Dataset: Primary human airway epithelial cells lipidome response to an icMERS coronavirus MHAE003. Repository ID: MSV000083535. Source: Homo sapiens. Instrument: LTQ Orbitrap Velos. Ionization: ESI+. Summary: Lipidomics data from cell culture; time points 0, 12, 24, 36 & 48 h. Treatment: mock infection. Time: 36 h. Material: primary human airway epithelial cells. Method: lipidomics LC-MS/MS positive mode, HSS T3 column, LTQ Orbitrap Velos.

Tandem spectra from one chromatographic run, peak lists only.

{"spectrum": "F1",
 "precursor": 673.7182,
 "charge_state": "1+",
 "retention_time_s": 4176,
 "mz": [655.7864,654.8942,656.7908,613.5165,615.6409,193.2211,617.7403,637.6723,575.7816,151.1933,614.7692,560.7397,407.4005,505.6151,561.6255,631.7982,165.1069,491.5902],
 "intensity": [999,129,121,67,66,65,55,53,50,49,48,41,37,36,35,34,34,32]}

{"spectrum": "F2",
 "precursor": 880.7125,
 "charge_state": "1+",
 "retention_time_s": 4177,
 "mz": [600.5884,863.0265,863.8789,599.7407,598.6427,597.6500,861.9900,768.8359,824.9009,845.9303,197.0786,782.8057,526.4968,754.7118,810.1400,611.6683,768.0013,758.8086],
 "intensity": [999,988,931,672,468,398,287,285,237,229,182,182,151,128,124,123,121,118]}

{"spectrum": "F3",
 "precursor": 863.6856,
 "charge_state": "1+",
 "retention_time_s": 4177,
 "mz": [197.1013,831.8209,845.8176,667.8948,832.9012,781.8042,767.8038,679.8531,611.7288,807.8895,753.7684,653.8073,739.6875,713.7418,237.1538,793.7855,671.6746,804.8096],
 "intensity": [999,636,388,322,261,242,190,184,173,170,166,165,155,153,130,127,115,88]}

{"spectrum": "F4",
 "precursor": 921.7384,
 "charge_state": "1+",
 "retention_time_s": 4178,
 "mz": [904.9175,580.7196,903.9470,602.6536,576.6948,552.7585,575.6654,600.6240,601.5863,902.9604,599.6606,861.7970,624.7228,626.7014,862.7712,622.6614,621.6636,886.9388],
 "intensity": [999,582,526,421,310,241,214,211,208,196,194,154,148,143,140,139,122,120]}

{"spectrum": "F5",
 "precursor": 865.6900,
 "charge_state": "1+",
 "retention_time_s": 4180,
 "mz": [197.0586,847.8971,833.8514,198.0745,668.8048,806.8647,783.7335,834.8278,809.8293,669.7338,715.8058,667.6989,782.9321,714.6395,741.7086,580.8497,681.7952,769.8575],
 "intensity": [999,774,594,469,423,368,340,320,285,259,238,185,171,170,168,151,148,139]}

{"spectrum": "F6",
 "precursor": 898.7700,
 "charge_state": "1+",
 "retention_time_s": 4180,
 "mz": [184.0729,601.5086,600.5056,95.0854,263.2356,599.5021,123.1166,264.2394,109.1009],
 "intensity": [999,264,232,106,50,44,38,38,33]}

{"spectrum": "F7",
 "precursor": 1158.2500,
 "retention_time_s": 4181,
 "mz": [578.7458,580.7317,606.8267,552.7972,581.6379],
 "intensity": [999,878,150,56,31]}

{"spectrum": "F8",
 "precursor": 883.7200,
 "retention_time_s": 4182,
 "mz": [866.0067,866.9014,823.9321,564.7051,865.0592,562.6147,825.8790,847.9469,848.9760,563.5998,574.6287,588.7589,550.6655,838.0615,612.6947,613.7775,610.5026,598.6654],
 "intensity": [999,805,347,230,195,171,156,155,147,143,130,88,85,76,76,73,73,70]}

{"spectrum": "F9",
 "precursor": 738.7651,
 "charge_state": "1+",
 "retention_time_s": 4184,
 "mz": [720.8752,607.7944,580.8425,721.8942,703.7828,606.8696,682.7350,673.9070,680.8154,655.8660,685.9336,495.5482,719.8486,667.9133,650.8760,467.5136,636.7184,197.1531],
 "intensity": [999,786,371,209,181,179,140,123,112,92,90,81,78,74,64,64,63,56]}

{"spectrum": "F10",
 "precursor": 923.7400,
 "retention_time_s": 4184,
 "mz": [906.0641,865.9110,581.8618,906.9283,580.8040,905.1342,553.8254,864.9385,577.6442,600.7065,601.6759,578.8126,552.8562,864.0726,622.6268,626.7313,867.7476,889.1923],
 "intensity": [999,957,595,496,437,237,221,211,208,165,158,156,152,147,146,146,128,121]}

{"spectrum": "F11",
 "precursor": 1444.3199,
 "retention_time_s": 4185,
 "mz": [1426.6261,839.8147,1383.6449,864.9943,863.9667,1427.4489,1352.3395,741.7515,1337.8230,1349.6632,742.6718,1382.5729,867.4027,884.7361,1214.0818,857.9215,911.6735,865.8037],
 "intensity": [999,570,390,337,325,300,273,265,258,244,242,235,230,229,210,208,207,195]}

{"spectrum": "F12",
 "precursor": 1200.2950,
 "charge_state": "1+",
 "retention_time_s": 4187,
 "mz": [620.8445,580.8209,613.6336,641.7446,639.7692,597.7777,1183.4977,1126.3735,596.7152,1098.3695,935.9012,604.8182,614.6478,619.7566,1168.3096,607.8466,622.8979,609.1897],
 "intensity": [999,405,340,202,194,172,115,113,104,96,96,84,79,74,73,71,63,58]}

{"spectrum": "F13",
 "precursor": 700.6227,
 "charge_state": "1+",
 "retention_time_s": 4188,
 "mz": [683.7557,582.7714,583.7906,581.7893,682.9650,681.9609,390.3887,364.3283,642.7781,580.9872,572.8469],
 "intensity": [999,896,488,336,311,129,89,85,51,41,32]}

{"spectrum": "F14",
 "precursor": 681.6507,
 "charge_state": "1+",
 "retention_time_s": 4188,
 "mz": [201.1576,663.8534,662.8557,664.8180,173.1028,625.7705,624.8110,219.2205,243.2650,606.8265,607.8275,158.1489,621.7053,145.1386,623.6069,202.1931,645.9695,550.7561],
 "intensity": [999,468,314,288,285,198,179,117,93,78,76,73,67,60,55,53,48,46]}

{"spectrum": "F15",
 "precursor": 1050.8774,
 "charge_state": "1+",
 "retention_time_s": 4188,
 "mz": [587.6917,464.4386,712.7363,740.7227,1033.1075,784.7502,366.4260,569.6501,686.7512,587.0391,305.2882],
 "intensity": [999,618,268,169,143,136,74,68,55,42,37]}

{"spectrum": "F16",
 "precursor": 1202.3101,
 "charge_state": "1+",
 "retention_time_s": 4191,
 "mz": [622.7863,580.7422,641.7374,1170.0341,503.2235,355.0502,650.9261,429.0934,1184.3787,621.9100,341.0834,679.0143,281.1228,642.4572,596.6198,581.7729,561.6514,640.6929],
 "intensity": [999,459,220,96,95,88,85,80,69,64,63,53,50,43,40,32,31,30]}

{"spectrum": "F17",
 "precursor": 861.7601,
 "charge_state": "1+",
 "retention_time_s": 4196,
 "mz": [843.9620,844.9360,842.9565,805.8671,562.6001,561.6426,589.5999,605.6763,563.7746,801.9769,827.0314,826.1348,590.6429,564.6598,575.6259,604.7052,537.3024,803.9192],
 "intensity": [999,788,357,248,194,160,158,156,142,139,136,130,130,126,121,103,97,80]}

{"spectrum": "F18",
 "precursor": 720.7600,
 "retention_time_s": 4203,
 "mz": [703.8541,702.9973,685.8428,701.9335,325.3256,283.3101,269.1849,297.2838,367.4116,184.0423,684.8484,451.4846,667.9222,255.2514,423.5060,437.3883,339.3416,662.8347],
 "intensity": [999,546,302,170,67,63,60,58,57,56,48,48,46,43,43,43,43,42]}

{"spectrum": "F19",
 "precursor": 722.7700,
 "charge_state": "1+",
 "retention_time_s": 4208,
 "mz": [705.8632,687.8436,704.9585,669.8517,703.9349,647.7874,664.7711,662.8445,667.7189,646.9316,625.7953],
 "intensity": [999,573,407,194,105,69,55,42,37,33,32]}

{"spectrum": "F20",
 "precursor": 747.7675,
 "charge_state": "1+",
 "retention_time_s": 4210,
 "mz": [729.9220,730.9573,606.5875,184.0765,711.9542,691.8805,728.8707,712.9165,719.8610,553.7267,689.7065,688.2177,715.8739,705.1479],
 "intensity": [999,244,236,131,77,68,55,53,50,40,36,35,33,32]}

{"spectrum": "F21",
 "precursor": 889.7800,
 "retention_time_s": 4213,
 "mz": [872.0280,872.9717,635.7095,829.9634,871.0608,854.9559,607.7593,590.7099,523.6003,854.0353,597.6783,661.6863,549.6577,830.9353,632.6717,621.6096,524.6847,609.6632],
 "intensity": [999,399,343,269,265,200,183,162,141,132,126,115,110,100,99,97,83,79]}

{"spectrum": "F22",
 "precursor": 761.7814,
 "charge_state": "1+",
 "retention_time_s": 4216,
 "mz": [184.0806,743.9119,744.8790,185.0438,742.9727,725.9127,705.8491,648.8348,726.9552,701.9194,729.9272,590.7263,591.6316,715.8534,733.9182,704.8126,647.9764,702.8451],
 "intensity": [999,863,239,177,135,120,101,91,89,79,59,58,49,44,44,42,42,42]}

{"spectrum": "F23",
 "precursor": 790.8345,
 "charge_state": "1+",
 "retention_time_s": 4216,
 "mz": [605.6564,772.9783,773.9059,772.0924,521.5945,734.8573,184.1129,606.3160,732.9235],
 "intensity": [999,483,180,102,54,48,36,34,33]}

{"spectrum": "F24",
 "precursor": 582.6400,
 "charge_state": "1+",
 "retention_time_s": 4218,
 "mz": [563.8682,564.8819],
 "intensity": [999,102]}

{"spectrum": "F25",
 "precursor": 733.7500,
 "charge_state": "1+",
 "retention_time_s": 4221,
 "mz": [184.0726,185.0761,677.5939,109.1009,97.1010,123.1166,715.7526],
 "intensity": [999,124,69,61,43,38,37]}

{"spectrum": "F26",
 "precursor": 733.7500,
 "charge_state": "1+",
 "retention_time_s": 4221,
 "mz": [715.8925,714.9264,716.8375,184.0599,677.7432,156.0915,697.8956,578.8151,620.9188,696.9606,687.0160,675.8658,673.8722,698.9072,185.0751,674.8705,687.9569,649.9423],
 "intensity": [999,376,371,258,249,205,147,142,115,83,76,57,56,54,50,49,35,34]}

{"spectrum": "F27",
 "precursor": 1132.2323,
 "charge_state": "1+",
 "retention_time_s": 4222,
 "mz": [580.6375,552.6058,296.3303,324.3616,562.6287,534.5948,268.2985,352.3939],
 "intensity": [999,958,266,72,60,59,37,34]}

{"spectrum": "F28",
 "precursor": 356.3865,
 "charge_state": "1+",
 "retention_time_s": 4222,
 "mz": [339.3723,296.3185,103.1004,298.3394,340.2501,268.2474,225.2243,313.0838,264.3274,179.9998,328.3896,314.3135,320.3201,173.1887,294.3687,285.3267,267.1389,269.0745],
 "intensity": [999,248,120,105,89,82,81,69,69,56,55,42,42,40,39,38,38,35]}

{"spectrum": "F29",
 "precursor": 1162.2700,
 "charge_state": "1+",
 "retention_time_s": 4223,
 "mz": [581.6403,580.6371,582.6440],
 "intensity": [999,551,528]}

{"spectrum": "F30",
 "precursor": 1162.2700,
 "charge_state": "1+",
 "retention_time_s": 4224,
 "mz": [581.7789,580.8554,582.7419],
 "intensity": [999,523,505]}

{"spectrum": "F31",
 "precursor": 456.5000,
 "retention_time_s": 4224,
 "mz": [301.3287,302.3305,456.4970,340.3830,300.3270,339.3785,311.3456,312.3547,367.4185,449.9144,410.4600,400.4424,331.9945,208.1530,349.8441,370.6862,106.9556,195.8944],
 "intensity": [999,775,358,324,256,161,139,86,79,77,77,70,67,67,64,63,61,60]}

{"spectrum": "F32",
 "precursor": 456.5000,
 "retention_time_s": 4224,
 "mz": [301.3766,300.3736],
 "intensity": [999,244]}

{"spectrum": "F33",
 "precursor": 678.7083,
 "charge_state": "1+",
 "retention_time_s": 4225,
 "mz": [323.3915,660.8392,356.4294,659.8408,661.8014,324.1809],
 "intensity": [999,189,176,146,76,34]}

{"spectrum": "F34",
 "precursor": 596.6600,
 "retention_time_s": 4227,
 "mz": [577.8998,578.8871],
 "intensity": [999,131]}

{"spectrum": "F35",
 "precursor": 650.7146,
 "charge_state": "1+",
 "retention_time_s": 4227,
 "mz": [633.7573,356.4000,300.3148,632.8564,310.3572,323.3625,295.2989,370.4208,398.4319,368.4020,328.3895,352.4352,367.3780,153.1184,592.6094,631.7188,590.7559,594.5213],
 "intensity": [999,963,863,750,457,240,158,148,134,112,103,101,56,47,37,34,34,33]}

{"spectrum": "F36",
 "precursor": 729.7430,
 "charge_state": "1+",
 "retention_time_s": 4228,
 "mz": [711.8345,710.8372,693.7961,391.3134,390.3185,671.8168,477.5223,407.4229,673.8098,393.3912,561.5782,547.5395,603.7373,337.2754,365.3195,519.6097,533.6099,379.3916],
 "intensity": [999,121,113,105,102,79,76,74,74,69,66,65,63,63,62,61,60,60]}

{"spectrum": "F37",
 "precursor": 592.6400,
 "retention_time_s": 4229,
 "mz": [592.6371,591.6633,592.4462,592.8384,592.4033,592.4882,592.9247,592.7975,592.8841,592.3609,592.3160,592.2719,592.9698],
 "intensity": [999,130,7,7,7,6,6,6,6,6,6,5,5]}

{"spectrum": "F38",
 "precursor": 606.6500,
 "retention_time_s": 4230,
 "mz": [588.8022,589.7897],
 "intensity": [999,356]}

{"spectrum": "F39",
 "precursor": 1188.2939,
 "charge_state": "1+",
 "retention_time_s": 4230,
 "mz": [608.6677,580.6373,594.6525,607.6578,581.6425],
 "intensity": [999,936,339,56,51]}

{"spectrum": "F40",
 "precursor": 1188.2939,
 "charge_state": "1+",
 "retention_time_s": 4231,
 "mz": [608.7632,580.7587,594.7628,581.7163,607.7767],
 "intensity": [999,897,280,69,51]}

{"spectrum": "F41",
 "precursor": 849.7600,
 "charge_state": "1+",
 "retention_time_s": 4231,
 "mz": [579.6329,580.6279,578.6403,832.8993,577.6589,576.6102,550.6171,549.5781,575.6244,551.6093,548.5880,537.6237,552.6163,832.1309,525.5807,814.8872,574.6663,604.6590],
 "intensity": [999,795,650,330,284,258,253,246,187,142,128,124,123,120,87,77,77,63]}

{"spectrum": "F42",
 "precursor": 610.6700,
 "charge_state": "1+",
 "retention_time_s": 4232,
 "mz": [592.0524,353.7623,352.7715,296.7121,297.7263,593.1438],
 "intensity": [999,159,116,110,101,62]}

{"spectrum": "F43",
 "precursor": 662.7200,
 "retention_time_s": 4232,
 "mz": [644.8553,645.8239,564.7315,627.8469,643.8118,606.8072],
 "intensity": [999,665,374,151,143,90]}

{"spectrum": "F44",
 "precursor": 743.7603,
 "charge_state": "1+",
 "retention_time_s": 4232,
 "mz": [725.9047,707.9945,687.9015,685.8439,323.3550,351.3596,449.5255,393.4217,724.9492,575.7843,519.6340,617.7887,473.4594,477.5779,365.3945,659.7988,697.8079,561.7601],
 "intensity": [999,100,84,81,72,69,69,68,67,62,61,61,61,60,58,58,57,56]}

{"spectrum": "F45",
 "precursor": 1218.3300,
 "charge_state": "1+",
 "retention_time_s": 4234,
 "mz": [609.6719,610.6755,608.6680],
 "intensity": [999,486,476]}

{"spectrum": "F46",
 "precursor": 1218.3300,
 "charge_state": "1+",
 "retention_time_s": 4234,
 "mz": [609.8040,608.8861,610.7369],
 "intensity": [999,539,508]}

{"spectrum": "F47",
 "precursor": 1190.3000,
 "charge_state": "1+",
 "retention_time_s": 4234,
 "mz": [581.6404,609.6722,580.6378,610.6755,608.6682,582.6443,296.3302,595.6577],
 "intensity": [999,941,521,508,476,464,35,31]}

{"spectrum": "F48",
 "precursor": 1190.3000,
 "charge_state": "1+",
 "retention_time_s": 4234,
 "mz": [609.7963,581.7704,610.7538,580.7922,608.8408,582.7535,595.8125],
 "intensity": [999,906,518,506,502,450,36]}

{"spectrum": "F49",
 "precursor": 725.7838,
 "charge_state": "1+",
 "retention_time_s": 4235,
 "mz": [608.6685,594.6535,352.3927,296.3303,118.1224,201.1268,590.6586,202.1301],
 "intensity": [999,159,101,96,85,70,69,33]}

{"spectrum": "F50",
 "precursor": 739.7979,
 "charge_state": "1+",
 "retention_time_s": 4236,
 "mz": [609.6721,608.6679,132.1379],
 "intensity": [999,177,165]}

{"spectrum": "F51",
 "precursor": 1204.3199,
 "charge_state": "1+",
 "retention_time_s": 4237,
 "mz": [595.6562,609.6716,594.6527,610.6754,608.6672,596.6587],
 "intensity": [999,959,540,519,519,477]}

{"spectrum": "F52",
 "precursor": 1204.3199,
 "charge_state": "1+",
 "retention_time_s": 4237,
 "mz": [609.7993,595.7930,610.7673,594.8151,596.7639,608.8483],
 "intensity": [999,955,534,531,506,500]}

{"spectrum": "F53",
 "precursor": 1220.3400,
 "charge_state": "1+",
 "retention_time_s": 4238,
 "mz": [610.6757,609.6722,611.6791,612.6815,608.6697],
 "intensity": [999,648,643,164,144]}

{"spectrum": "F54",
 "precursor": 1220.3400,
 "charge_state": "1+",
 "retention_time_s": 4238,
 "mz": [610.8042,609.8229,611.7961,612.8229,608.8064],
 "intensity": [999,662,657,180,162]}

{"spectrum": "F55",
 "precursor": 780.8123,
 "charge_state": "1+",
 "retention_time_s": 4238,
 "mz": [762.9178,745.7872,763.8257,390.3277,721.6599,722.7902,727.8077,391.3641,509.5298,761.9667,716.0088,535.6561,717.9598,737.8641,724.7543,697.8602,692.8741,653.6532],
 "intensity": [999,626,413,393,375,175,164,158,145,124,116,114,114,107,107,102,88,77]}

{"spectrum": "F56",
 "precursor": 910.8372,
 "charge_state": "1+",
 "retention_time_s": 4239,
 "mz": [875.9961,893.9214,611.6570,637.6660,589.6389,577.6905,893.1078,651.6536,591.6427,587.5870,601.6410,641.6942,892.0208,625.6660,875.3668,575.5891,863.7556,615.7303],
 "intensity": [999,762,442,426,421,382,328,222,220,153,150,138,119,113,92,83,83,76]}

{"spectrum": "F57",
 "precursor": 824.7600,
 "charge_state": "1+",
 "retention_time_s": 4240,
 "mz": [551.5855,579.6165,524.5824,525.5723,550.5889,578.6124,523.5959,807.8665,549.5967,577.6581,553.6006,552.5984,806.9417],
 "intensity": [999,941,920,910,764,746,303,284,223,195,159,140,39]}

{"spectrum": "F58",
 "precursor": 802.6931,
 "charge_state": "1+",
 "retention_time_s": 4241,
 "mz": [546.5428,746.8296,608.7725,784.8884,574.5752,545.5295,573.5593,524.5998,745.8331,523.5844,785.9337,552.6514,551.8057,742.8514,767.8916,766.8466,536.7382,550.4697],
 "intensity": [999,945,769,703,634,630,366,108,81,77,74,72,53,51,50,43,40,37]}

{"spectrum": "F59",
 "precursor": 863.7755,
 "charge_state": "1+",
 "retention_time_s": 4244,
 "mz": [846.9460,807.8856,846.0616,591.7373,845.2527,592.7128,563.6256,577.7081,565.6453,575.5637,564.6449,525.6007,590.6979,828.9563,549.6662,578.7024,576.7041,593.7162],
 "intensity": [999,872,784,360,360,346,335,321,308,306,286,230,229,227,214,193,183,169]}

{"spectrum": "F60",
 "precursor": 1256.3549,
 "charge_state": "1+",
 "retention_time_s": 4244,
 "mz": [648.8228,649.8568,609.8988,1239.4623,669.7698,608.9288,654.6484,670.6322,943.9280,696.5646,1151.5538,699.4583,1043.3030,1139.3014,1125.5427,672.6123,918.9990,603.6005],
 "intensity": [999,801,398,368,290,243,228,171,130,125,118,104,98,95,85,84,79,77]}

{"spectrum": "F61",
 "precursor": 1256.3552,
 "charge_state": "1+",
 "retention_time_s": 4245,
 "mz": [648.7987,669.7072,608.9067,652.7512,1238.1653,695.8670,697.6020,653.6794,655.6853,671.8392,693.7937,1196.4749,668.7596,609.8960,991.9137,918.1024,641.7319,694.7551],
 "intensity": [999,532,433,326,242,221,219,186,127,121,117,98,83,78,77,76,61,60]}

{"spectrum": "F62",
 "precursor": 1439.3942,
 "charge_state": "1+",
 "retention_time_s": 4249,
 "mz": [833.0833,1421.7368,1422.4401,834.7118,852.8212,870.8947,839.7662,703.3626,1101.0625,1377.6697,601.6418,861.0563,1171.8514,865.7224,698.9789,1352.6713,581.5628,1034.9813],
 "intensity": [999,205,182,142,117,107,96,81,81,80,78,71,71,60,54,48,47,45]}

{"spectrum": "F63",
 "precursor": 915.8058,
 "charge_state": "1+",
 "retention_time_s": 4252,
 "mz": [898.0699,898.9910,897.0891,859.9364,616.6379,858.0880,709.7417,880.2891,577.5635,615.6729,605.8529,648.0406,880.9783,614.7041,803.3433,618.8019,603.8730,606.7583],
 "intensity": [999,655,503,384,221,185,159,150,143,141,122,110,95,92,89,88,88,86]}

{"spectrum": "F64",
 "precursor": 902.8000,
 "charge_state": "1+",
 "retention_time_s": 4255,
 "mz": [603.6792,885.9834,602.7103,605.6752,604.6694,601.7125,577.6984,867.9575,576.6669,631.7415,630.7029,885.1691,575.6816,629.7264,578.7178],
 "intensity": [999,925,802,462,427,229,136,119,111,107,98,91,46,31,30]}

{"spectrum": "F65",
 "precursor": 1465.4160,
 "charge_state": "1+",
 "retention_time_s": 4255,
 "mz": [1447.7623,862.7262,633.8587,906.8436,861.8867,1140.4724,875.0859,776.8975,1103.3533,1126.1555,515.5422,485.4279,588.7985,842.9452,878.7578,1312.5579,1402.5133,1179.1870],
 "intensity": [999,565,439,427,352,342,332,321,311,257,232,219,210,209,209,196,183,168]}

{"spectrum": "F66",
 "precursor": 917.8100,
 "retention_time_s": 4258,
 "mz": [900.1621,635.6870,899.0927,663.6805,660.7601,861.9648,882.9755,550.6395,901.1278,858.1244,578.7247,661.7277,575.6893,602.6018,689.7737,549.6594,551.6014,618.6740],
 "intensity": [999,576,452,348,323,317,292,283,280,278,275,274,260,253,250,237,197,175]}

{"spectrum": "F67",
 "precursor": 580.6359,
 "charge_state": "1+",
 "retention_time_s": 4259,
 "mz": [562.7880,563.7759,296.3656],
 "intensity": [999,286,168]}

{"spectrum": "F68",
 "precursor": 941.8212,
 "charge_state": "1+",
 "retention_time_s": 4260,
 "mz": [924.1327,925.1079,885.9633,923.0730,882.0707,906.1099,640.8324,884.0917,897.1119,642.6882,673.7098,601.3920,643.8903,631.7450,882.9727,615.8033,907.0951,900.1682],
 "intensity": [999,504,340,276,152,147,114,104,82,71,71,68,67,64,61,59,59,56]}

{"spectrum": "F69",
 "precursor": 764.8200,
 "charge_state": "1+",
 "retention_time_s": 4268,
 "mz": [747.9697,729.9928,746.9084,711.9987,608.8503,689.9196,745.9688,706.8296],
 "intensity": [999,534,499,87,83,83,45,41]}

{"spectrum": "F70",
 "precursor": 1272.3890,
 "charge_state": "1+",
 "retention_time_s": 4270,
 "mz": [664.7304,608.6683,356.3878,352.3920],
 "intensity": [999,706,143,50]}

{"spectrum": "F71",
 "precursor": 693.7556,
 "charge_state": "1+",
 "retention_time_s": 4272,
 "mz": [676.8009,675.7906,674.8753,608.8840,647.8962,633.7487,646.9796,301.3461,658.8309,637.7401,606.0992,592.7092,337.3966,203.1706,564.7878,623.8814,437.3329,649.7450],
 "intensity": [999,596,231,210,200,134,103,103,92,66,63,59,58,57,53,51,51,46]}

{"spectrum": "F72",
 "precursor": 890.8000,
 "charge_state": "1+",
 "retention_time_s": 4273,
 "mz": [591.6302,590.6512,873.9286,605.6612,604.6508,589.6228,603.6376,873.0466,619.6300,592.6094,618.6887,577.6423,576.5944,593.7014,602.6604,855.9762,617.7419,872.0568],
 "intensity": [999,929,627,501,480,278,191,129,106,88,87,81,78,70,56,49,47,46]}

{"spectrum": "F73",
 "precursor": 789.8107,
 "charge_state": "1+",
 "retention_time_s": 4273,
 "mz": [184.0725,185.0759],
 "intensity": [999,96]}

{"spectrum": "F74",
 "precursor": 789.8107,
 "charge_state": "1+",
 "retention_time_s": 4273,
 "mz": [771.9832,772.9368,771.1479,184.0996,753.9261,604.6919,561.7335,729.6720],
 "intensity": [999,322,251,156,130,124,123,108]}
